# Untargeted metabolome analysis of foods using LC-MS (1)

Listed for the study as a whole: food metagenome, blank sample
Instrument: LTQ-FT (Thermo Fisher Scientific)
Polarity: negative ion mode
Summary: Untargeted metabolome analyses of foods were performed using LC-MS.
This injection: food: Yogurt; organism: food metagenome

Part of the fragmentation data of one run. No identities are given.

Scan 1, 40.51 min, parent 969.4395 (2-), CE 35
peaks = [(706.351, 5.6), (809.827, 4.2), (831.700, 10.9), (894.699, 3.9), (906.916, 6.6), (915.781, 19.8), (928.613, 15.9), (929.385, 11.7), (930.224, 5.9), (932.753, 4.0), (937.703, 39.0), (938.714, 69.7), (939.609, 8.0), (947.703, 100.0), (948.513, 13.3), (951.723, 22.5), (954.710, 7.6), (960.477, 6.6)]

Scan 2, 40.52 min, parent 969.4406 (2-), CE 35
peaks = [(809.410, 6.6), (831.364, 15.0), (893.726, 6.8), (906.591, 11.4), (915.408, 18.2), (916.062, 9.6), (928.458, 24.8), (929.167, 25.4), (930.011, 9.3), (937.698, 50.5), (938.480, 64.1), (939.108, 36.9), (947.516, 100.0), (948.118, 31.2), (951.477, 20.6), (952.118, 12.9), (1103.505, 6.0), (1900.516, 20.2)]

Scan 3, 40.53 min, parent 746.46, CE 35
peaks = [(238.111, 5.5), (290.246, 16.2), (306.160, 9.1), (324.260, 6.2), (326.288, 18.8), (437.245, 82.1), (455.364, 15.8), (533.445, 4.1), (571.458, 10.6), (615.297, 100.0), (684.501, 4.2), (702.501, 3.5), (728.368, 8.2), (729.364, 7.1)]

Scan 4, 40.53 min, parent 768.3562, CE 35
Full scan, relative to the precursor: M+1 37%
peaks = [(277.260, 3.3), (312.144, 4.0), (348.288, 3.7), (362.305, 6.6), (415.342, 5.4), (441.238, 3.7), (459.267, 100.0), (477.350, 24.5), (555.248, 6.1), (637.404, 18.6), (706.555, 4.0)]

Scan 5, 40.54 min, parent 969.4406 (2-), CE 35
peaks = [(831.465, 7.7), (906.169, 5.5), (907.250, 7.5), (915.810, 16.7), (916.721, 7.9), (928.776, 26.3), (929.565, 14.6), (930.345, 9.6), (937.555, 28.5), (938.362, 57.3), (939.169, 49.0), (947.758, 100.0), (948.561, 25.5), (951.656, 20.9), (952.629, 6.1), (955.150, 6.8), (960.628, 18.2), (1103.480, 5.0)]

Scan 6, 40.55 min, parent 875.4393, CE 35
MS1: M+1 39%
peaks = [(629.399, 4.1), (684.366, 6.9), (702.491, 5.9), (728.427, 11.0), (746.421, 11.9), (787.454, 9.2), (813.484, 21.3), (831.460, 100.0), (857.427, 57.0)]

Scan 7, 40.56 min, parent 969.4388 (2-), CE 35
peaks = [(706.324, 4.5), (809.596, 6.2), (831.395, 12.0), (839.644, 5.2), (906.395, 6.1), (907.090, 3.8), (915.654, 26.1), (928.702, 25.5), (929.644, 12.1), (937.609, 39.3), (938.624, 74.8), (945.481, 6.3), (947.736, 100.0), (951.351, 20.7), (952.113, 6.8), (954.500, 4.9), (1103.480, 5.2), (1533.714, 5.7)]

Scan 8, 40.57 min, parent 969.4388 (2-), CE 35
peaks = [(775.389, 4.4), (831.422, 6.3), (832.039, 4.0), (906.749, 7.9), (915.744, 20.9), (928.759, 28.0), (929.715, 10.6), (937.762, 37.0), (938.709, 73.5), (939.576, 8.0), (947.695, 100.0), (948.530, 8.8), (951.756, 19.4), (952.596, 3.4), (954.433, 4.5), (955.126, 4.2), (960.569, 4.6), (1103.563, 4.6)]

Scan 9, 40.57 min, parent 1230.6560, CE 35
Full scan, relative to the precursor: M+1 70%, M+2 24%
peaks = [(537.360, 13.7), (565.479, 10.2), (662.532, 15.6), (664.317, 4.1), (859.531, 23.8), (876.552, 9.5), (894.632, 16.5), (1005.625, 5.9), (1022.521, 10.6), (1182.718, 5.2), (1200.619, 100.0), (1212.591, 22.1), (1213.730, 3.1)]

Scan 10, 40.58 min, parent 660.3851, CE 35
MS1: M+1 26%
peaks = [(243.285, 3.9), (268.209, 4.7), (339.331, 3.0), (435.446, 6.2), (436.319, 3.3), (453.467, 14.5), (546.469, 13.7), (584.297, 3.3), (609.379, 3.3), (618.437, 3.9), (626.362, 63.4), (642.739, 14.6), (643.443, 100.0)]

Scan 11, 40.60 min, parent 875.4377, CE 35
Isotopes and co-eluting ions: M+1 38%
peaks = [(629.464, 3.7), (684.414, 5.7), (702.443, 6.9), (728.476, 10.1), (746.413, 10.2), (787.562, 7.4), (813.420, 23.8), (831.455, 100.0), (857.443, 51.8)]

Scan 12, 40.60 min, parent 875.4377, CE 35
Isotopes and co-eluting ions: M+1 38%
peaks = [(443.334, 3.2), (629.398, 5.0), (684.357, 3.7), (702.442, 6.9), (728.416, 13.0), (729.487, 5.2), (746.464, 12.8), (747.504, 6.3), (787.479, 8.3), (788.449, 4.1), (813.439, 19.0), (814.481, 10.9), (831.470, 100.0), (832.527, 53.0), (839.538, 3.2), (857.404, 57.8), (858.430, 26.3)]

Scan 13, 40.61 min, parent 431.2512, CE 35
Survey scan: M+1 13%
peaks = [(256.146, 3.9), (387.318, 100.0)]

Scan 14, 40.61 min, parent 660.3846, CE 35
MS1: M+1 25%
peaks = [(243.247, 3.9), (268.183, 3.6), (339.359, 3.5), (435.317, 4.7), (436.325, 3.9), (453.433, 16.0), (461.334, 3.6), (546.497, 11.2), (584.546, 3.8), (618.419, 3.5), (626.379, 57.2), (642.455, 10.7), (643.455, 100.0)]

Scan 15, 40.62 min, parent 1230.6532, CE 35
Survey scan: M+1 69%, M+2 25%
peaks = [(537.306, 11.3), (565.463, 10.1), (634.317, 6.5), (662.521, 18.5), (664.305, 4.1), (859.542, 19.0), (876.497, 7.9), (894.521, 11.7), (992.748, 3.1), (1005.643, 5.8), (1022.614, 10.9), (1200.560, 100.0), (1212.629, 30.5)]

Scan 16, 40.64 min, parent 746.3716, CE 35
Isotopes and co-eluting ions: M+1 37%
peaks = [(237.993, 6.0), (290.141, 12.8), (306.258, 5.6), (324.182, 7.1), (326.288, 19.3), (437.279, 79.2), (455.371, 14.5), (571.339, 9.3), (615.346, 100.0), (674.532, 3.6), (684.395, 3.4), (728.425, 8.9), (729.401, 6.0)]

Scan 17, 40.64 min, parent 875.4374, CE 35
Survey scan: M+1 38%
peaks = [(629.391, 5.4), (684.426, 6.0), (702.486, 7.3), (728.437, 10.3), (746.525, 10.2), (787.459, 8.4), (813.442, 24.0), (831.410, 100.0), (857.436, 53.6)]

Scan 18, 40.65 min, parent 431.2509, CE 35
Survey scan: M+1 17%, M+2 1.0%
peaks = [(256.135, 4.4), (387.294, 100.0)]

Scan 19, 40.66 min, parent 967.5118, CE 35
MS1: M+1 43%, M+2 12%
peaks = [(340.327, 5.4), (469.409, 6.4), (497.489, 3.6), (512.477, 5.8), (625.468, 6.8), (641.489, 11.8), (740.519, 5.8), (776.574, 8.3), (820.479, 31.8), (821.487, 3.1), (838.490, 100.0), (949.533, 35.7), (950.617, 9.2)]

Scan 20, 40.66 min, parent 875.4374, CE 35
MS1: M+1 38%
peaks = [(629.372, 3.7), (684.485, 6.8), (702.401, 7.8), (728.441, 9.5), (729.485, 5.3), (746.435, 12.3), (747.495, 6.1), (787.501, 8.2), (788.548, 4.9), (813.432, 21.2), (814.550, 9.9), (831.487, 100.0), (832.451, 52.0), (839.504, 3.5), (857.482, 58.0), (858.530, 27.3)]

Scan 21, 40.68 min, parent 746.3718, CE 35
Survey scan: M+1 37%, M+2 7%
peaks = [(238.198, 5.2), (290.169, 14.1), (306.217, 8.3), (324.313, 7.6), (326.246, 23.6), (437.294, 91.9), (438.431, 3.5), (455.327, 14.9), (533.465, 3.9), (571.488, 10.9), (615.369, 100.0), (684.508, 3.8), (728.442, 11.1), (729.505, 7.8)]

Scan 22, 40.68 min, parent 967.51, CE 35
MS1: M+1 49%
peaks = [(469.364, 8.4), (497.476, 6.1), (512.369, 5.4), (625.404, 7.0), (641.518, 11.7), (740.436, 6.3), (776.554, 5.3), (820.520, 27.4), (821.603, 3.2), (838.520, 100.0), (949.517, 36.1), (950.554, 10.1)]

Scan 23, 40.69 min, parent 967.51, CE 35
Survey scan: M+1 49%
peaks = [(340.353, 6.3), (469.311, 8.5), (497.356, 5.4), (512.360, 6.9), (625.444, 6.8), (641.434, 14.6), (642.559, 4.1), (740.519, 7.7), (776.490, 6.1), (820.481, 30.4), (821.437, 16.5), (838.540, 100.0), (839.533, 45.8), (870.400, 4.9), (949.506, 35.8), (950.499, 28.4), (951.577, 4.7)]

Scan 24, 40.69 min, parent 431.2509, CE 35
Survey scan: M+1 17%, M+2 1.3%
peaks = [(256.110, 4.5), (387.276, 100.0)]

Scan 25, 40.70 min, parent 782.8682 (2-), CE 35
peaks = [(597.849, 8.6), (667.201, 11.3), (675.908, 8.7), (709.731, 7.8), (725.645, 12.9), (750.173, 28.8), (751.058, 9.0), (752.132, 37.5), (756.391, 16.5), (759.044, 56.5), (761.842, 11.6), (764.893, 40.8), (765.703, 100.0), (768.047, 46.6), (773.989, 20.7), (1150.511, 12.1), (1291.566, 17.9), (1292.624, 17.2)]

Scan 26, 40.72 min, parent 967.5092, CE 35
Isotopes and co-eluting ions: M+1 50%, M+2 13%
peaks = [(340.354, 5.4), (469.416, 7.9), (497.432, 6.2), (512.333, 7.2), (625.489, 7.6), (641.526, 11.4), (740.424, 5.1), (776.528, 8.5), (820.454, 33.1), (821.537, 4.8), (838.545, 100.0), (949.479, 37.8), (950.527, 10.2)]

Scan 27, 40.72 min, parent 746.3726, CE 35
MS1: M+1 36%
peaks = [(238.125, 3.6), (290.198, 13.2), (306.147, 6.6), (324.196, 6.9), (326.323, 22.4), (437.295, 70.4), (455.435, 13.8), (533.439, 3.1), (571.387, 10.5), (615.372, 100.0), (674.474, 3.1), (728.448, 9.1), (729.587, 7.1)]

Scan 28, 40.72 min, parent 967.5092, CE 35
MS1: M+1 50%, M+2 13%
peaks = [(340.346, 5.8), (469.301, 9.2), (497.428, 6.7), (512.361, 7.0), (625.491, 8.2), (641.399, 14.0), (740.544, 7.7), (776.580, 5.5), (777.611, 3.3), (820.474, 33.4), (821.449, 14.2), (838.500, 100.0), (839.528, 46.0), (949.521, 35.8), (950.512, 30.9), (951.601, 5.4)]

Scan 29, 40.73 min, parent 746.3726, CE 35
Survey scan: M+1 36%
peaks = [(238.045, 6.9), (290.163, 16.9), (306.161, 8.2), (324.255, 7.5), (326.179, 26.6), (327.203, 8.0), (437.305, 91.6), (438.346, 32.2), (455.380, 16.8), (456.390, 5.4), (533.326, 6.2), (571.405, 9.8), (572.461, 6.2), (615.365, 100.0), (616.355, 55.9), (685.502, 4.6), (728.372, 8.9), (729.396, 12.8)]

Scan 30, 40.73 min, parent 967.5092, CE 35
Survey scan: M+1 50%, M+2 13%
peaks = [(340.192, 3.9), (469.298, 5.5), (470.333, 4.7), (513.365, 5.4), (641.384, 5.1), (642.439, 8.1), (740.459, 4.0), (741.546, 6.8), (777.601, 5.6), (820.499, 4.4), (821.497, 33.2), (822.498, 11.6), (838.717, 23.9), (839.564, 100.0), (840.656, 30.3), (950.489, 45.4), (951.524, 26.4), (952.635, 4.6)]

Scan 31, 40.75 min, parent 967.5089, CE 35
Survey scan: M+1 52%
peaks = [(340.279, 6.7), (469.339, 8.3), (497.428, 5.8), (512.341, 5.6), (625.424, 5.5), (641.414, 13.2), (642.467, 3.6), (740.547, 6.5), (776.607, 6.1), (820.504, 30.8), (821.468, 13.6), (838.531, 100.0), (839.510, 37.4), (949.531, 34.6), (950.509, 25.0), (951.543, 4.6)]

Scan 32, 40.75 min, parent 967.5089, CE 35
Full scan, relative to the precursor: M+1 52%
peaks = [(469.355, 4.9), (470.408, 4.5), (497.495, 3.8), (512.347, 4.2), (513.460, 4.4), (626.424, 5.0), (641.446, 4.8), (642.456, 9.1), (741.465, 5.5), (777.528, 4.8), (820.629, 7.4), (821.508, 32.8), (822.616, 10.0), (838.705, 20.3), (839.575, 100.0), (840.600, 26.1), (950.510, 45.0), (951.544, 20.5)]

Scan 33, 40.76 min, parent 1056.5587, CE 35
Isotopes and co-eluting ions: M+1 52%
peaks = [(968.544, 13.6), (994.548, 4.6), (995.522, 4.4), (1012.490, 100.0), (1038.571, 5.1), (1039.597, 4.3)]

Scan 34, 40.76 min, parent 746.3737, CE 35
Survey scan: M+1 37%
peaks = [(238.113, 12.5), (290.193, 17.4), (291.112, 10.8), (306.156, 11.4), (324.219, 9.9), (326.227, 34.4), (327.344, 13.7), (437.314, 100.0), (438.334, 62.3), (455.253, 20.8), (456.348, 12.3), (571.302, 9.0), (572.444, 11.7), (615.396, 87.3), (616.384, 93.1), (728.588, 6.4), (729.507, 15.0), (730.490, 9.7)]

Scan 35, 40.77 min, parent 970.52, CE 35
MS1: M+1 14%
peaks = [(470.400, 5.2), (513.394, 4.3), (514.342, 3.8), (627.416, 4.5), (642.536, 6.0), (643.446, 7.1), (741.702, 4.2), (742.547, 5.9), (778.574, 6.7), (821.718, 15.0), (822.505, 29.2), (823.531, 8.9), (838.560, 6.2), (839.648, 29.7), (840.568, 100.0), (841.541, 20.8), (951.542, 51.1), (952.520, 23.0)]

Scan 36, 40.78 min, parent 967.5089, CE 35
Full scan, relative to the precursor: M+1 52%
peaks = [(340.393, 4.7), (469.313, 5.3), (470.383, 5.8), (512.374, 4.4), (513.478, 4.6), (626.471, 4.5), (641.461, 6.7), (642.437, 12.3), (741.601, 7.6), (777.557, 6.6), (820.634, 6.9), (821.527, 36.0), (822.578, 14.0), (838.756, 26.8), (839.554, 100.0), (840.551, 28.5), (950.548, 45.4), (951.523, 25.9)]

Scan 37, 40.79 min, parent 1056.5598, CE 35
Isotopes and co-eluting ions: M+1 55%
peaks = [(968.535, 12.4), (994.561, 5.0), (995.603, 4.9), (1012.531, 100.0), (1038.500, 5.7), (1039.542, 4.5)]

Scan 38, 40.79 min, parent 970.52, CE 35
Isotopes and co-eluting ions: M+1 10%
peaks = [(469.427, 4.1), (470.354, 4.1), (513.386, 3.9), (627.444, 4.2), (642.622, 7.6), (643.479, 7.5), (742.532, 6.0), (778.584, 5.7), (821.669, 12.2), (822.531, 32.2), (823.496, 12.7), (838.680, 6.9), (839.578, 25.1), (840.566, 100.0), (841.521, 32.5), (951.541, 43.8), (952.505, 33.3), (953.530, 6.8)]

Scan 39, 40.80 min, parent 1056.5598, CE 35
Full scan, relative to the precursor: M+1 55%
peaks = [(968.819, 3.9), (969.595, 9.9), (995.499, 7.6), (996.549, 5.6), (1012.586, 26.0), (1013.549, 100.0), (1039.507, 4.9), (1040.450, 7.0)]

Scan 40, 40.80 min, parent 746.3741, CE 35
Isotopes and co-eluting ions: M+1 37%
peaks = [(238.020, 8.9), (290.190, 18.2), (291.224, 8.9), (306.224, 8.6), (324.202, 10.0), (326.300, 28.2), (327.267, 15.6), (437.319, 86.6), (438.266, 74.1), (455.335, 13.6), (456.478, 10.5), (571.511, 10.3), (572.430, 16.0), (615.333, 86.7), (616.314, 100.0), (685.476, 7.1), (729.533, 16.9), (730.474, 19.5)]

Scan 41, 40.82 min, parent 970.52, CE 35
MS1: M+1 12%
peaks = [(470.401, 4.8), (498.510, 4.3), (627.501, 4.5), (642.463, 8.7), (643.465, 9.0), (742.474, 7.3), (778.604, 5.7), (820.845, 4.0), (821.693, 11.2), (822.491, 32.5), (823.504, 11.3), (838.566, 5.4), (839.666, 33.2), (840.582, 100.0), (841.607, 23.5), (951.476, 47.2), (952.505, 27.0), (953.488, 4.2)]

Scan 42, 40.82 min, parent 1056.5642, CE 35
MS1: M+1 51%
peaks = [(968.544, 11.2), (994.548, 5.7), (995.529, 3.7), (1012.528, 100.0), (1038.496, 6.9), (1039.478, 4.1)]

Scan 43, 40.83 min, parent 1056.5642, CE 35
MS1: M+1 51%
peaks = [(969.522, 14.7), (995.667, 5.4), (996.498, 5.6), (1012.899, 32.9), (1013.565, 100.0), (1039.528, 5.9), (1040.628, 5.3)]

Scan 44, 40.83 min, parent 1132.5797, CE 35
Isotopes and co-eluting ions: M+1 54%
peaks = [(1067.593, 4.2), (1084.560, 20.4), (1097.620, 13.8), (1114.532, 100.0), (1115.579, 3.2)]

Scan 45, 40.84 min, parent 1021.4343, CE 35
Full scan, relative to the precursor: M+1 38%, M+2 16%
peaks = [(523.315, 20.2), (598.308, 31.2), (679.383, 9.6), (695.380, 24.4), (776.370, 26.2), (794.350, 23.4), (873.389, 11.7), (874.429, 31.6), (891.289, 31.7), (892.294, 4.7), (917.487, 5.9), (959.494, 4.9), (976.358, 8.4), (977.458, 13.0), (985.403, 4.6), (986.519, 9.0), (1003.339, 100.0), (1004.522, 30.6)]

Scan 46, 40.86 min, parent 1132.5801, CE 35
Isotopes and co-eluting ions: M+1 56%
peaks = [(1067.515, 4.3), (1084.532, 17.1), (1097.550, 13.5), (1114.568, 100.0), (1115.562, 4.7)]

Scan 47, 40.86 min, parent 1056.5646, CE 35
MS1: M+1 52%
peaks = [(968.559, 5.3), (969.574, 14.4), (995.612, 6.7), (996.624, 3.3), (1012.636, 45.9), (1013.550, 100.0), (1038.702, 3.4), (1039.587, 8.3), (1040.611, 4.9)]

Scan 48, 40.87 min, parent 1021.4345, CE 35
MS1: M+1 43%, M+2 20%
peaks = [(523.279, 22.4), (580.291, 6.7), (598.370, 33.3), (679.299, 12.3), (695.295, 44.2), (776.467, 30.6), (794.338, 39.6), (873.438, 13.8), (874.469, 42.4), (891.360, 33.0), (892.625, 5.6), (976.394, 7.2), (977.567, 15.4), (985.546, 6.6), (986.441, 6.9), (1002.840, 26.9), (1003.497, 100.0), (1004.483, 39.7)]

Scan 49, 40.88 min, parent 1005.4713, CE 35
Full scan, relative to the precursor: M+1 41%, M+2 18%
peaks = [(378.154, 16.7), (489.242, 3.4), (507.229, 86.4), (533.379, 5.8), (649.315, 3.8), (663.188, 9.5), (679.433, 5.7), (728.382, 12.0), (760.439, 7.1), (778.391, 40.7), (840.355, 4.0), (857.655, 14.8), (858.470, 100.0), (875.392, 53.5), (876.467, 97.1), (970.470, 4.1), (987.340, 41.8), (988.485, 31.9)]

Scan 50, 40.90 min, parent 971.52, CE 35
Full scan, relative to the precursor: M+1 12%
peaks = [(470.496, 5.2), (627.420, 4.5), (642.451, 5.0), (643.406, 8.4), (644.446, 7.2), (742.485, 5.6), (779.622, 5.0), (821.494, 7.0), (822.490, 14.1), (823.486, 37.9), (824.497, 14.9), (839.549, 13.3), (840.633, 47.6), (841.571, 100.0), (842.597, 33.8), (952.480, 53.8), (953.527, 41.7), (954.501, 5.7)]

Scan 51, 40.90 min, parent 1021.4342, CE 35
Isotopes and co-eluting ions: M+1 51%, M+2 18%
peaks = [(523.308, 25.3), (598.335, 27.9), (679.233, 9.8), (695.311, 28.3), (696.411, 5.3), (776.406, 31.1), (794.432, 22.6), (873.615, 9.3), (874.375, 34.0), (891.308, 32.2), (892.541, 4.7), (917.302, 5.3), (976.962, 4.8), (977.678, 9.4), (986.501, 10.9), (1002.844, 6.1), (1003.473, 100.0), (1004.505, 37.9)]

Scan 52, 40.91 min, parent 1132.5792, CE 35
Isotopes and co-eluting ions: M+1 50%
peaks = [(1067.436, 3.5), (1084.529, 20.9), (1097.539, 12.0), (1114.578, 100.0)]

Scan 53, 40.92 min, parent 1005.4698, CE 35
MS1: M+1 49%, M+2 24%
peaks = [(378.061, 11.8), (475.469, 7.1), (507.224, 71.2), (663.359, 6.9), (679.425, 5.4), (728.474, 10.8), (729.543, 9.2), (777.913, 6.4), (778.517, 30.4), (840.258, 6.0), (858.381, 100.0), (875.500, 48.3), (876.521, 85.1), (943.188, 7.1), (970.450, 5.1), (986.427, 7.3), (987.484, 45.5), (988.477, 28.0)]

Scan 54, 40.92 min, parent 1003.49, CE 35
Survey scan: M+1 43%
peaks = [(674.451, 11.3), (701.561, 7.5), (759.536, 14.4), (776.548, 10.9), (851.603, 7.0), (856.240, 10.9), (873.234, 17.3), (888.441, 13.7), (915.709, 7.4), (937.325, 11.6), (941.578, 18.8), (942.572, 12.0), (959.690, 12.1), (960.388, 6.8), (977.308, 7.9), (985.723, 100.0), (986.608, 14.0), (994.958, 43.9)]

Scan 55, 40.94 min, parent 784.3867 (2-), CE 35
peaks = [(655.184, 8.9), (674.689, 3.4), (719.130, 100.0), (720.020, 6.1), (727.669, 90.6), (731.671, 5.3), (732.792, 9.0), (745.863, 3.4), (767.198, 12.8), (775.684, 25.5), (1067.553, 3.3), (1310.726, 3.8), (1311.758, 3.1), (1327.689, 3.3), (1438.565, 5.1), (1439.692, 4.4), (1455.883, 3.8)]

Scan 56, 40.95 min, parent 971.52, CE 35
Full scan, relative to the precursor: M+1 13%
peaks = [(471.430, 6.3), (472.427, 4.8), (514.447, 4.7), (643.390, 9.3), (644.441, 7.9), (742.514, 4.6), (743.560, 5.0), (779.577, 6.6), (821.599, 6.8), (822.666, 16.4), (823.554, 32.1), (824.536, 12.2), (839.566, 15.5), (840.747, 51.0), (841.608, 100.0), (842.666, 24.5), (952.516, 54.9), (953.488, 30.2)]

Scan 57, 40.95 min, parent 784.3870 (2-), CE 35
peaks = [(654.893, 7.0), (663.424, 6.4), (674.779, 7.3), (718.936, 100.0), (719.558, 34.8), (727.449, 85.2), (728.075, 42.0), (731.647, 8.3), (732.651, 9.8), (745.787, 8.5), (767.183, 19.4), (775.430, 12.2), (776.112, 5.8), (1067.580, 4.5), (1310.626, 8.5), (1311.603, 5.0), (1438.715, 8.6), (1455.705, 4.4)]

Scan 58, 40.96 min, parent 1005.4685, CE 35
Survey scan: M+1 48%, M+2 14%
peaks = [(378.218, 17.3), (507.350, 87.9), (550.211, 9.4), (564.438, 8.4), (582.360, 8.6), (679.360, 12.9), (728.391, 11.3), (778.468, 46.5), (820.682, 8.2), (857.280, 11.3), (858.438, 91.4), (875.320, 44.5), (876.459, 100.0), (902.490, 9.2), (947.516, 12.9), (970.323, 10.7), (987.349, 53.0), (988.325, 30.5)]

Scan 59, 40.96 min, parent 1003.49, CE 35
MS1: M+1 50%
peaks = [(354.316, 7.1), (375.300, 11.7), (649.319, 11.5), (695.645, 9.0), (844.348, 10.6), (914.618, 27.9), (916.206, 31.9), (926.248, 34.9), (927.500, 15.7), (939.827, 13.9), (941.701, 59.1), (946.671, 100.0), (959.265, 44.3), (973.106, 14.3), (974.411, 6.6), (985.427, 16.3), (986.433, 50.9), (995.737, 7.5)]

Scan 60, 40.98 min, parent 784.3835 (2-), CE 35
peaks = [(655.204, 5.9), (663.489, 3.3), (674.695, 5.3), (719.104, 100.0), (727.665, 76.6), (731.561, 6.6), (732.597, 10.5), (745.739, 4.9), (767.114, 13.9), (775.743, 12.3), (1067.556, 3.1), (1310.614, 3.9), (1327.728, 3.3), (1438.654, 5.1)]

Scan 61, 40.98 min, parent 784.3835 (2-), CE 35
peaks = [(655.153, 4.4), (663.711, 3.3), (719.181, 100.0), (720.003, 8.9), (727.701, 88.8), (728.526, 9.7), (731.554, 5.9), (732.679, 8.0), (745.681, 3.6), (746.698, 3.1), (767.182, 13.8), (775.732, 19.9), (1067.655, 3.5), (1311.650, 3.4), (1438.668, 5.0), (1455.763, 3.6)]

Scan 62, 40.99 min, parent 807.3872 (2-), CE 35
peaks = [(276.344, 34.4), (384.288, 51.9), (404.428, 10.0), (439.266, 48.1), (440.270, 17.4), (510.465, 33.4), (511.401, 11.7), (547.448, 100.0), (548.257, 13.2), (624.378, 29.1), (639.312, 13.0), (701.394, 42.1), (710.593, 11.8), (718.425, 8.5), (745.529, 9.7), (783.911, 8.0), (789.508, 15.4), (897.588, 7.8)]

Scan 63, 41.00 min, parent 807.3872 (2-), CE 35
peaks = [(298.392, 17.2), (384.449, 52.1), (422.523, 13.8), (439.300, 100.0), (440.473, 38.2), (466.262, 19.8), (510.439, 27.0), (511.242, 18.1), (547.434, 87.1), (548.536, 55.8), (573.980, 22.1), (621.451, 19.6), (640.380, 16.8), (701.388, 52.9), (718.111, 14.2), (768.669, 15.7), (775.982, 71.9), (789.259, 14.0)]

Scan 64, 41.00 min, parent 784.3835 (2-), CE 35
peaks = [(655.204, 6.5), (663.628, 4.1), (674.705, 4.5), (718.885, 53.8), (719.659, 71.9), (727.727, 100.0), (728.737, 19.8), (731.779, 7.6), (732.693, 7.0), (746.220, 4.1), (754.652, 3.8), (767.195, 12.7), (768.130, 4.1), (775.754, 31.0), (776.742, 3.7), (1438.652, 4.0), (1439.625, 3.7)]

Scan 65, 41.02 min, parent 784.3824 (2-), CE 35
peaks = [(655.171, 4.5), (674.591, 4.1), (719.147, 100.0), (727.650, 89.6), (731.663, 5.7), (732.768, 7.8), (745.562, 4.9), (767.196, 13.5), (775.557, 12.8), (1067.615, 3.5), (1310.725, 3.0), (1327.757, 3.4), (1438.707, 6.0), (1439.693, 3.0)]

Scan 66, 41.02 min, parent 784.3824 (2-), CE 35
peaks = [(655.212, 11.1), (663.401, 7.1), (666.200, 5.4), (674.715, 10.0), (718.923, 95.7), (719.639, 94.6), (727.461, 100.0), (728.184, 80.9), (731.711, 8.6), (732.730, 14.4), (745.744, 6.7), (746.483, 5.6), (767.219, 23.7), (775.694, 32.1), (1067.487, 5.1), (1310.717, 6.8), (1438.663, 8.4), (1439.748, 8.7)]

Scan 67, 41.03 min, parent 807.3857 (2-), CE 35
peaks = [(264.184, 7.4), (276.037, 12.0), (308.111, 9.1), (333.356, 19.7), (384.236, 22.7), (439.393, 65.8), (510.317, 28.1), (532.473, 6.6), (547.445, 100.0), (548.476, 8.7), (638.632, 9.5), (657.455, 7.3), (662.977, 6.7), (701.469, 20.2), (710.648, 6.9), (775.942, 11.3), (789.560, 21.0), (790.437, 16.0)]

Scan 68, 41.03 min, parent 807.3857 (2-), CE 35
peaks = [(276.098, 17.3), (384.329, 20.4), (385.344, 9.7), (439.332, 70.0), (440.288, 26.7), (510.344, 22.9), (511.455, 23.4), (547.365, 100.0), (548.411, 43.9), (621.491, 8.4), (624.026, 15.1), (639.377, 21.2), (647.855, 11.0), (701.413, 14.9), (710.355, 8.4), (745.537, 9.0), (775.929, 49.4), (789.481, 8.1)]

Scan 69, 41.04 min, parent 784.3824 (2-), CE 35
peaks = [(655.146, 5.1), (663.652, 5.3), (674.701, 3.3), (719.196, 100.0), (720.109, 15.0), (727.686, 87.0), (728.557, 17.1), (731.703, 5.5), (732.695, 5.6), (746.072, 3.4), (755.085, 4.5), (767.215, 13.6), (775.459, 14.1), (776.065, 13.6), (1067.568, 3.1), (1311.698, 3.3), (1438.613, 4.7), (1439.584, 4.5)]

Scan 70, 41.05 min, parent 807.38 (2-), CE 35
peaks = [(276.249, 13.9), (313.122, 13.6), (333.444, 6.3), (384.143, 21.4), (404.438, 5.5), (439.258, 53.5), (508.566, 6.8), (510.397, 36.8), (547.361, 100.0), (548.413, 10.6), (586.351, 6.0), (621.550, 16.2), (639.727, 23.0), (692.587, 9.3), (701.446, 18.9), (736.323, 5.8), (775.840, 16.5), (789.595, 16.9)]

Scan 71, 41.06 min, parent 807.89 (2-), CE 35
peaks = [(276.258, 16.5), (384.369, 33.1), (439.322, 69.2), (440.206, 33.5), (504.568, 7.8), (510.402, 26.7), (511.332, 10.8), (547.360, 100.0), (548.416, 31.4), (601.822, 13.8), (621.122, 9.9), (639.355, 19.1), (658.720, 8.3), (701.561, 11.6), (702.545, 10.1), (710.383, 7.7), (776.075, 26.5), (789.535, 10.3)]

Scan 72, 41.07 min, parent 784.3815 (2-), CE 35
peaks = [(655.150, 4.7), (663.733, 3.2), (674.758, 5.8), (719.248, 100.0), (720.103, 17.4), (727.718, 99.7), (728.570, 15.3), (731.663, 5.0), (732.477, 4.0), (733.215, 4.5), (746.532, 3.1), (766.934, 5.4), (767.648, 10.5), (775.724, 26.1), (1067.630, 3.4), (1310.666, 3.3), (1438.769, 4.0), (1439.653, 3.6)]

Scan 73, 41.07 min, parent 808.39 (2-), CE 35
peaks = [(384.358, 85.0), (385.383, 31.6), (421.276, 24.4), (439.335, 100.0), (440.180, 44.4), (475.263, 21.3), (510.293, 37.4), (511.338, 41.0), (547.346, 77.7), (548.430, 71.3), (688.610, 24.3), (701.249, 20.4), (702.381, 28.1), (775.976, 79.8), (776.943, 50.4), (778.531, 21.3), (790.334, 31.2), (897.655, 22.0)]

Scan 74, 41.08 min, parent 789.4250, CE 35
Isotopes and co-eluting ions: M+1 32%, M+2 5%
peaks = [(436.306, 4.4), (546.454, 10.9), (582.473, 3.7), (624.408, 3.5), (626.428, 10.4), (643.508, 19.9), (659.428, 4.6), (660.502, 8.7), (745.558, 3.0), (747.475, 4.9), (754.470, 4.4), (771.463, 100.0), (772.447, 7.4)]
